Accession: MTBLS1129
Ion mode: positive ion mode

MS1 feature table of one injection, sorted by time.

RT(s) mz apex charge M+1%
555 236.070 4.0e3 - -
556 248.059 3.9e3 - -
556 781.554 3.8e3 - -
557 784.579 4.5e3 1 42
557 102.091 7.0e3 - -
559 248.055 4.0e3 - -
560 217.107 1.0e4 - -
560 780.545 6.9e3 1 46
560 786.602 4.6e3 - -
562 220.023 6.1e3 - -
564 786.596 5.2e3 - -
564 236.070 4.2e3 - -
566 784.572 3.7e3 - -
566 429.372 6.5e3 1 29
567 217.107 1.1e4 - -
567 783.574 3.5e3 - -
570 284.294 2.3e4 - -
570 140.998 8.6e3 - -
570 312.321 8.3e3 - -
570 310.305 6.4e3 - -
570 167.995 5.1e3 - -
570 318.925 4.4e3 - -
571 780.548 6.0e3 - -
571 786.596 4.7e3 - -
571 163.100 4.4e3 - -
571 413.268 4.1e3 - -
571 494.315 4.1e3 - -
571 188.958 3.6e3 - -
571 576.408 6.7e3 - -
571 581.364 5.9e3 1 41
571 236.070 4.9e3 - -
572 625.389 3.6e3 - -
572 220.026 6.2e3 - -
572 569.369 4.3e3 1 34
572 349.182 3.5e3 - -
573 553.628 6.7e3 1 7
573 784.580 3.5e3 - -
573 220.023 6.0e3 1 16
574 190.109 3.6e3 - -
575 163.096 4.0e3 - -
578 532.382 8.1e3 - -
578 190.107 3.6e3 - -
579 220.026 6.0e3 - -
580 780.547 4.7e3 1 60
581 236.070 4.7e3 - -
581 684.197 4.2e3 - -
582 123.092 1.6e4 - -
584 220.023 6.1e3 1 16
584 229.139 8.5e3 - -
585 248.055 4.0e3 - -
585 236.070 5.1e3 - -
585 247.167 3.9e3 - -
585 220.026 6.0e3 - -
586 361.234 5.5e3 - -
587 229.142 9.3e3 - -
587 247.163 3.8e3 - -
588 780.552 3.8e3 - -
589 137.107 5.3e3 - -
590 581.369 5.3e3 - -
591 780.547 3.8e3 1 48
592 416.368 7.4e3 1 30
592 416.361 6.4e3 1 35
593 217.104 1.3e4 - -
594 217.107 1.3e4 - -
594 738.546 4.9e3 - -
594 247.167 3.7e3 - -
595 229.139 9.2e3 - -
597 780.540 3.5e3 - -
597 139.097 3.5e3 - -
597 220.026 5.6e3 - -
598 236.070 5.4e3 1 16
598 247.167 4.3e3 - -
599 109.076 7.3e3 - -
600 209.201 2.3e4 - -
600 332.331 2.0e4 - -
600 312.325 1.4e4 - -
600 140.999 1.3e4 - -
600 338.338 1.0e4 - -
600 393.209 1.0e4 - -
600 167.993 7.3e3 - -
600 316.924 5.5e3 - -
601 217.107 1.4e4 - -
601 782.558 8.1e3 1 50
601 581.363 6.4e3 - -
601 220.023 6.3e3 - -
601 780.548 4.2e3 1 54
601 625.388 4.2e3 - -
601 247.163 4.1e3 - -
601 139.099 3.6e3 - -
601 229.142 9.8e3 - -
602 149.082 5.8e3 - -
602 494.315 3.9e3 - -
603 229.139 9.7e3 - -
603 406.261 4.1e3 - -
604 722.550 4.5e3 1 51
605 620.429 4.0e3 - -
606 189.114 4.8e3 - -
607 615.494 3.6e3 1 45
607 518.496 3.5e3 - -
607 518.489 3.7e3 1 39
